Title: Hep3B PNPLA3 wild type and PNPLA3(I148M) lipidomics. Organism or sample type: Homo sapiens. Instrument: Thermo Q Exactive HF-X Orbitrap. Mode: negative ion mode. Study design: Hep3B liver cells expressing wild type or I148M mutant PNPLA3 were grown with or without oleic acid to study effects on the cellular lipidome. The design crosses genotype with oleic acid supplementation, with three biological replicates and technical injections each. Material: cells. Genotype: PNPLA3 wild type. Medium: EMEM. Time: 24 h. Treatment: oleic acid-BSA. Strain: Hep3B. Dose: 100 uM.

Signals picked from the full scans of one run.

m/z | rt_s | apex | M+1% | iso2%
1550.2107 | 704 | 2.5e5 | - | -
1581.1806 | 704 | 1.3e5 | 99 | 66
911.5826 | 704 | 7.8e4 | - | -
797.2032 | 705 | 1.1e5 | - | -
1556.1694 | 705 | 8.8e4 | - | -
689.4963 | 705 | 8.6e4 | - | -
820.5119 | 705 | 6.5e4 | - | -
1325.7940 | 705 | 5.3e4 | - | -
933.5793 | 706 | 1.9e5 | 49 | -
927.5636 | 706 | 1.7e5 | 55 | -
1529.1433 | 706 | 8.3e4 | - | -
1589.1503 | 706 | 5.9e4 | - | -
882.5724 | 706 | 5.7e4 | - | -
1551.2154 | 707 | 2.3e5 | 53 | -
1543.1656 | 707 | 1.9e5 | - | -
676.4921 | 707 | 1.8e5 | 46 | -
791.0804 | 707 | 1.3e5 | - | -
804.2104 | 707 | 1.3e5 | - | -
795.5905 | 707 | 1.2e5 | - | -
905.6119 | 707 | 1.1e5 | - | -
995.5509 | 707 | 8.7e4 | - | -
805.2298 | 707 | 5.9e4 | - | -
732.5468 | 707 | 5.6e4 | - | -
912.5863 | 707 | 5.0e4 | - | -
244.9853 | 708 | 1.4e5 | - | -
787.5733 | 708 | 8.2e4 | - | -
1539.1335 | 708 | 5.1e4 | - | -
1611.1426 | 708 | 5.0e4 | 156 | -
230.9860 | 708 | 4.4e4 | - | -
582.5106 | 709 | 2.9e5 | 50 | -
219.8783 | 709 | 5.2e4 | - | -
821.6655 | 709 | 4.4e4 | - | -
899.5659 | 709 | 2.6e5 | 46 | -
650.4975 | 709 | 1.8e5 | 43 | -
1544.1675 | 709 | 1.4e5 | 57 | -
1537.1109 | 709 | 6.1e4 | - | -
302.8277 | 709 | 5.8e4 | - | -
220.8772 | 710 | 7.3e4 | - | -
921.5682 | 710 | 5.3e4 | - | -
229.1446 | 710 | 3.6e4 | - | -
904.6083 | 711 | 2.3e5 | - | -
851.5638 | 711 | 2.2e5 | - | -
921.5200 | 711 | 5.3e4 | - | -
1523.1044 | 711 | 4.2e4 | - | -
1099.2728 | 712 | 1.1e5 | 80 | 86
1574.1301 | 712 | 7.9e4 | 89 | -
1493.1284 | 712 | 7.6e4 | 86 | -
881.6033 | 712 | 5.5e4 | - | -
708.5464 | 713 | 2.7e5 | - | -
859.5533 | 713 | 2.1e5 | - | -
1536.1089 | 713 | 9.2e4 | - | -
926.5360 | 713 | 8.3e4 | - | -
1562.1256 | 713 | 5.8e4 | - | -
295.2277 | 713 | 5.4e4 | - | -
875.5666 | 714 | 3.2e5 | - | -
862.5978 | 714 | 1.3e5 | 63 | -
770.4962 | 714 | 9.2e4 | - | -
787.5982 | 714 | 4.8e4 | - | -
227.0922 | 714 | 4.5e4 | - | -
794.5719 | 715 | 1.3e5 | - | -
937.5817 | 715 | 1.1e5 | - | -
876.4978 | 715 | 7.3e4 | - | -
743.6344 | 715 | 5.4e4 | - | -
297.2436 | 715 | 5.1e4 | - | -
224.8801 | 715 | 3.7e4 | - | -
922.5799 | 716 | 2.3e5 | 51 | -
756.5548 | 716 | 1.7e5 | - | -
214.4859 | 716 | 1.5e5 | - | -
920.5172 | 716 | 7.8e4 | - | -
900.4978 | 716 | 7.1e4 | - | -
1510.0871 | 716 | 5.7e4 | 95 | -
953.5527 | 716 | 4.3e4 | - | -
810.5672 | 717 | 2.3e5 | 71 | -
851.6286 | 717 | 9.6e4 | - | -
894.4829 | 717 | 7.8e4 | - | -
1549.1110 | 717 | 7.0e4 | 77 | -
831.6472 | 717 | 5.8e4 | - | -
239.0924 | 717 | 5.8e4 | - | -
468.4504 | 717 | 5.3e4 | - | -
329.2333 | 717 | 4.6e4 | - | -
283.1918 | 717 | 3.9e4 | - | -
819.5876 | 717 | 2.2e5 | - | -
1524.0996 | 717 | 5.8e4 | - | -
1600.1426 | 717 | 5.6e4 | - | -
409.3112 | 717 | 4.5e4 | - | -
762.6012 | 718 | 2.4e5 | - | -
453.4316 | 718 | 1.5e5 | - | -
1023.5412 | 718 | 8.4e4 | - | -
1532.0726 | 718 | 5.0e4 | 151 | 99
407.1687 | 718 | 4.7e4 | - | -
221.8785 | 718 | 4.4e4 | - | -
672.4983 | 719 | 9.1e4 | - | -
868.5982 | 719 | 8.5e4 | - | -
979.5563 | 719 | 5.1e4 | - | -
236.9298 | 719 | 4.6e4 | - | -
1655.1102 | 719 | 4.4e4 | - | -
859.5352 | 720 | 1.2e5 | - | -
474.2862 | 720 | 6.1e4 | - | -
426.4036 | 720 | 5.8e4 | - | -
1558.0869 | 720 | 5.2e4 | - | -
302.8315 | 720 | 5.0e4 | - | -
815.6482 | 720 | 4.9e4 | - | -
766.1524 | 720 | 4.4e4 | - | -
1496.0685 | 720 | 3.6e4 | - | -
1512.0984 | 721 | 9.1e4 | 69 | -
757.5586 | 721 | 8.1e4 | - | -
215.1286 | 721 | 5.5e4 | - | -
214.4819 | 722 | 1.2e5 | - | -
1538.1132 | 722 | 8.8e4 | - | -
760.5506 | 722 | 8.8e4 | - | -
312.1720 | 722 | 4.6e4 | - | -
555.4979 | 722 | 3.9e4 | - | -
884.5649 | 723 | 3.2e5 | - | -
837.5861 | 723 | 1.9e5 | - | -
902.5148 | 723 | 1.7e5 | 41 | -
203.0597 | 723 | 7.3e4 | - | -
748.6136 | 723 | 6.0e4 | - | -
757.6470 | 724 | 3.4e5 | 53 | 18
796.5122 | 724 | 2.5e5 | - | -
826.6375 | 724 | 1.7e5 | 47 | -
236.1052 | 724 | 9.4e4 | - | -
241.9961 | 724 | 7.8e4 | - | -
719.5867 | 724 | 6.8e4 | - | -
782.4955 | 724 | 5.9e4 | - | -
269.2123 | 724 | 4.2e4 | - | -
736.5505 | 724 | 1.4e5 | 42 | -
249.9780 | 724 | 1.2e5 | - | -
608.5065 | 724 | 8.2e4 | - | -
226.9656 | 724 | 7.8e4 | - | -
280.9831 | 724 | 7.3e4 | - | -
908.5638 | 724 | 7.2e4 | - | -
774.6393 | 724 | 7.1e4 | - | -
566.5150 | 724 | 7.1e4 | - | -
527.4667 | 724 | 7.0e4 | - | -
211.0972 | 724 | 5.7e4 | - | -
729.4899 | 724 | 5.6e4 | - | -
858.4831 | 724 | 5.4e4 | - | -
462.3226 | 724 | 4.0e4 | - | -
586.6310 | 725 | 6.8e4 | - | -
482.3359 | 725 | 5.8e4 | - | -
650.1925 | 725 | 5.7e4 | - | -
836.5830 | 726 | 2.9e5 | - | -
825.6342 | 726 | 2.7e5 | - | -
735.5823 | 726 | 1.5e5 | - | -
582.2517 | 726 | 1.0e5 | 36 | -
578.4337 | 726 | 7.4e4 | - | -
702.5869 | 726 | 7.4e4 | - | -
582.7799 | 726 | 6.6e4 | - | -
711.6540 | 726 | 6.2e4 | - | -
610.5035 | 726 | 5.2e4 | - | -
621.5208 | 726 | 5.0e4 | - | -
645.6876 | 726 | 4.3e4 | - | -
299.2593 | 726 | 4.1e4 | - | -
409.3113 | 726 | 3.9e4 | - | -
668.5476 | 727 | 2.4e5 | 63 | -
248.9728 | 727 | 2.2e5 | - | -
425.4002 | 727 | 1.7e5 | - | -
696.4885 | 727 | 1.7e5 | 55 | -
214.4855 | 727 | 1.5e5 | - | -
888.4984 | 727 | 1.5e5 | 39 | -
467.4470 | 727 | 1.3e5 | - | -
310.9310 | 727 | 7.4e4 | - | -
926.5334 | 727 | 6.6e4 | - | -
1276.7970 | 727 | 6.0e4 | - | -
964.5511 | 727 | 5.9e4 | - | -
242.9434 | 728 | 1.9e5 | - | -
439.4158 | 728 | 1.6e5 | - | -
846.5269 | 728 | 1.2e5 | 52 | -
882.4821 | 728 | 8.1e4 | - | -
715.6126 | 728 | 6.5e4 | - | -
297.2433 | 728 | 5.1e4 | - | -
946.5346 | 728 | 4.5e4 | - | -
934.6477 | 729 | 1.3e5 | 53 | -
1122.7167 | 729 | 1.2e5 | 58 | -
737.6787 | 729 | 9.7e4 | 67 | -
770.5754 | 729 | 7.6e4 | - | -
221.1544 | 729 | 6.6e4 | - | -
956.4875 | 729 | 5.1e4 | - | -
727.6000 | 729 | 4.7e4 | - | -
871.5516 | 729 | 4.3e4 | - | -
482.4663 | 729 | 4.3e4 | - | -
326.1876 | 729 | 3.6e4 | - | -
801.5522 | 730 | 1.4e5 | - | -
859.5897 | 730 | 7.7e4 | - | -
638.4984 | 730 | 7.4e4 | - | -
454.4351 | 730 | 5.8e4 | - | -
570.5101 | 730 | 1.1e5 | - | -
805.6656 | 730 | 9.8e4 | - | -
304.9140 | 730 | 6.6e4 | - | -
953.5545 | 730 | 4.3e4 | - | -
761.5309 | 731 | 2.6e5 | 35 | 11
228.9055 | 731 | 4.2e4 | - | -
210.8837 | 731 | 3.7e4 | - | -
896.4992 | 732 | 9.0e4 | 61 | -
903.5195 | 732 | 8.5e4 | 53 | -
967.5535 | 732 | 8.2e4 | 58 | -
220.8772 | 732 | 4.6e4 | - | -
212.9105 | 732 | 4.2e4 | - | -
283.1917 | 732 | 3.9e4 | - | -
243.1602 | 732 | 3.6e4 | - | -
880.5322 | 733 | 1.2e5 | 57 | -
795.5870 | 733 | 6.1e4 | - | -
212.9789 | 734 | 2.7e5 | - | -
970.5011 | 734 | 7.6e4 | 52 | -
232.9312 | 734 | 4.0e4 | - | -
774.6389 | 734 | 4.0e4 | - | -
657.4751 | 734 | 3.8e4 | - | -
294.9824 | 734 | 3.6e4 | - | -
684.5581 | 734 | 3.5e4 | - | -
833.5165 | 734 | 3.5e4 | - | -
930.6239 | 735 | 5.3e4 | 64 | -
964.4864 | 735 | 4.8e4 | - | -
316.9479 | 735 | 4.6e4 | - | -
716.6150 | 735 | 3.7e4 | - | -
902.6052 | 736 | 1.6e5 | 59 | -
299.9191 | 736 | 1.5e5 | - | -
763.6031 | 736 | 1.4e5 | - | -
765.5545 | 736 | 5.4e4 | - | -
661.4822 | 736 | 4.5e4 | - | -
926.5184 | 736 | 4.3e4 | - | -
720.5896 | 736 | 3.9e4 | - | -
300.0965 | 737 | 9.7e4 | - | -
698.5137 | 737 | 7.5e4 | - | -
226.9782 | 738 | 3.1e5 | 7 | -
271.0160 | 738 | 1.4e5 | - | -
407.1688 | 738 | 6.8e4 | - | -
877.6448 | 738 | 4.3e4 | - | -
430.0692 | 738 | 3.5e4 | - | -
329.0328 | 738 | 1.1e5 | - | -
799.5504 | 738 | 9.6e4 | - | -
233.9303 | 738 | 5.4e4 | - | -
232.9864 | 738 | 5.0e4 | - | -
690.5081 | 739 | 8.9e4 | 34 | -
384.9355 | 739 | 5.4e4 | - | -
760.5501 | 739 | 5.2e4 | - | -
1065.6606 | 739 | 5.1e4 | - | -
864.5735 | 740 | 1.0e5 | - | -
264.9344 | 740 | 6.9e4 | - | -
822.5278 | 740 | 5.0e4 | 52 | -
795.6358 | 741 | 9.9e4 | - | -
860.5906 | 741 | 6.4e4 | - | -
910.5789 | 741 | 4.1e4 | - | -
269.2124 | 741 | 3.8e4 | - | -
812.5821 | 742 | 3.2e5 | - | -
769.5741 | 742 | 1.1e5 | - | -
763.5690 | 742 | 9.8e4 | - | -
207.0884 | 742 | 6.7e4 | - | -
990.5666 | 742 | 5.7e4 | - | -
892.6083 | 742 | 4.3e4 | - | -
737.6782 | 742 | 4.2e4 | - | -
911.5744 | 743 | 1.1e5 | - | -
972.5947 | 743 | 8.7e4 | - | -
724.5297 | 743 | 7.3e4 | - | -
860.5439 | 743 | 7.0e4 | - | -
645.4492 | 743 | 4.5e4 | - | -
946.5805 | 744 | 2.7e5 | - | -
948.5930 | 744 | 1.5e5 | - | -
981.5702 | 744 | 7.2e4 | - | -
908.5199 | 745 | 2.5e5 | - | -
762.5666 | 745 | 2.4e5 | - | -
914.5351 | 745 | 1.9e5 | - | -
1613.1527 | 745 | 1.7e5 | 130 | -
1639.1717 | 746 | 3.1e5 | - | -
1509.1577 | 746 | 2.4e5 | 142 | -
940.5505 | 746 | 1.8e5 | - | -
778.1530 | 747 | 3.1e5 | - | -
1606.1230 | 747 | 2.9e5 | 82 | -
784.9311 | 747 | 2.8e5 | - | -
772.2675 | 747 | 2.7e5 | - | -
1526.1112 | 749 | 2.9e5 | 93 | -
918.5555 | 749 | 2.9e5 | - | -
1535.1732 | 749 | 2.7e5 | 109 | -
201.4001 | 750 | 3.0e5 | - | -
302.8320 | 750 | 2.7e5 | - | -
859.5310 | 751 | 2.1e5 | - | -
886.6106 | 754 | 2.6e5 | - | -
231.9311 | 756 | 2.1e5 | - | -
1658.1557 | 757 | 3.4e5 | 116 | -
937.6100 | 759 | 3.2e5 | - | -
302.8282 | 759 | 2.8e5 | - | -
207.8987 | 759 | 2.8e5 | - | -
582.5295 | 759 | 1.7e5 | - | -
914.5540 | 760 | 3.2e5 | - | -
207.9041 | 760 | 2.6e5 | - | -
944.5741 | 760 | 2.4e5 | - | -
833.5563 | 761 | 2.4e5 | - | -
710.9674 | 764 | 1.9e5 | - | -
1649.1600 | 764 | 2.8e5 | 93 | -
722.1485 | 764 | 2.0e5 | - | -
1570.1047 | 764 | 1.8e5 | - | -
773.5854 | 765 | 2.6e5 | - | -
1434.0555 | 766 | 2.9e5 | 69 | -
717.5659 | 766 | 2.4e5 | - | -
1030.8759 | 766 | 2.2e5 | - | -
212.9787 | 767 | 2.0e5 | - | -
1596.1196 | 769 | 2.7e5 | - | -
803.5661 | 769 | 1.5e5 | - | -
737.6710 | 770 | 3.4e5 | - | -
1641.1891 | 770 | 2.5e5 | - | -
786.5258 | 771 | 1.9e5 | - | -
826.5012 | 771 | 3.3e5 | - | -
1597.1207 | 771 | 2.6e5 | - | -
281.2491 | 771 | 2.3e5 | - | -
856.5293 | 772 | 3.4e5 | 64 | -
749.4880 | 772 | 3.4e5 | - | -
1509.0718 | 772 | 3.3e5 | - | -
1640.1815 | 772 | 2.6e5 | - | -
922.5797 | 773 | 2.7e5 | - | -
731.6225 | 775 | 1.6e5 | - | -
1533.0823 | 777 | 3.2e5 | - | -
850.5011 | 777 | 3.2e5 | - | -
767.1370 | 777 | 2.9e5 | - | -
1044.8570 | 777 | 2.6e5 | - | -
1353.8235 | 777 | 1.6e5 | - | -
799.6084 | 778 | 2.4e5 | - | -
765.2071 | 778 | 2.3e5 | - | -
1575.1382 | 778 | 2.2e5 | - | -
1484.0704 | 778 | 1.7e5 | - | -
701.5139 | 779 | 2.2e5 | - | -
789.5915 | 779 | 1.9e5 | - | -
303.2327 | 779 | 1.8e5 | - | -
829.5368 | 779 | 1.5e5 | - | -
1076.8882 | 779 | 1.3e5 | - | -
902.5159 | 781 | 3.0e5 | 52 | -
481.3322 | 781 | 2.0e5 | - | -
710.6498 | 781 | 1.9e5 | - | -
1574.1374 | 781 | 1.8e5 | - | -
907.6272 | 781 | 1.6e5 | - | -
664.5153 | 782 | 2.0e5 | - | -
425.4003 | 782 | 2.0e5 | - | -
1075.8856 | 782 | 2.0e5 | - | -
649.5144 | 782 | 1.9e5 | - | -
473.2825 | 782 | 1.3e5 | - | -
1548.1194 | 783 | 1.2e5 | - | -
821.5683 | 783 | 1.2e5 | - | -
1582.1010 | 784 | 1.3e5 | - | -
853.5791 | 784 | 8.1e4 | - | -
1620.1158 | 784 | 6.7e4 | - | -
826.5616 | 785 | 3.4e5 | 63 | -
900.5848 | 785 | 2.1e5 | - | -
1327.8118 | 785 | 1.8e5 | 89 | -
777.6118 | 785 | 1.7e5 | 37 | -
1616.1835 | 785 | 1.7e5 | 87 | -
960.5512 | 785 | 1.6e5 | - | -
801.6132 | 785 | 1.2e5 | - | -
1549.1239 | 785 | 7.5e4 | - | -
776.5968 | 785 | 5.8e4 | - | -
923.5841 | 786 | 1.1e5 | - | -
846.5480 | 786 | 1.0e5 | - | -
847.5839 | 786 | 9.8e4 | - | -
764.5357 | 786 | 9.6e4 | - | -
820.5637 | 786 | 7.7e4 | - | -
823.6593 | 786 | 7.4e4 | - | -
865.5800 | 787 | 2.4e5 | 36 | -
828.5746 | 787 | 2.4e5 | - | -
830.6663 | 787 | 1.3e5 | - | -
804.6643 | 787 | 1.0e5 | - | -
1564.1529 | 787 | 6.9e4 | 80 | -
761.5162 | 787 | 6.1e4 | - | -
843.5410 | 787 | 5.8e4 | - | -
239.0924 | 787 | 5.4e4 | - | -
704.5238 | 788 | 1.3e5 | - | -
1140.7283 | 788 | 6.9e4 | - | -
312.1721 | 788 | 5.5e4 | - | -
827.6296 | 788 | 4.3e4 | - | -
873.5004 | 789 | 1.1e5 | - | -
934.5350 | 789 | 9.6e4 | - | -
822.5652 | 789 | 6.6e4 | - | -
227.0922 | 789 | 4.8e4 | - | -
716.5614 | 789 | 4.3e4 | - | -
1590.1679 | 790 | 1.2e5 | - | -
961.5533 | 790 | 1.0e5 | - | -
831.5041 | 790 | 9.1e4 | - | -
831.0420 | 790 | 8.6e4 | - | -
222.8779 | 790 | 7.7e4 | - | -
830.5184 | 791 | 1.3e5 | - | -
760.5149 | 791 | 1.1e5 | - | -
808.5878 | 791 | 7.7e4 | - | -
742.1795 | 791 | 6.6e4 | - | -
280.9830 | 791 | 6.5e4 | - | -
839.6055 | 791 | 5.3e4 | - | -
748.4739 | 791 | 5.2e4 | - | -
1532.0835 | 791 | 4.9e4 | - | -
878.5142 | 792 | 2.8e5 | 44 | -
863.5660 | 792 | 1.7e5 | - | -
742.6202 | 792 | 1.6e5 | 46 | -
742.4621 | 792 | 1.4e5 | - | -
940.5506 | 792 | 1.3e5 | - | -
1097.8613 | 792 | 1.1e5 | - | -
940.4864 | 792 | 1.1e5 | 52 | -
1502.1147 | 792 | 9.7e4 | 107 | 61
742.6013 | 792 | 8.5e4 | - | -
719.5864 | 792 | 8.4e4 | - | -
1530.1385 | 792 | 8.3e4 | - | -
1596.1200 | 792 | 7.3e4 | 96 | -
830.1629 | 792 | 7.1e4 | - | -
858.5326 | 792 | 6.9e4 | - | -
313.2385 | 792 | 6.2e4 | - | -
1017.8388 | 792 | 5.8e4 | - | -
787.5328 | 792 | 5.0e4 | - | -
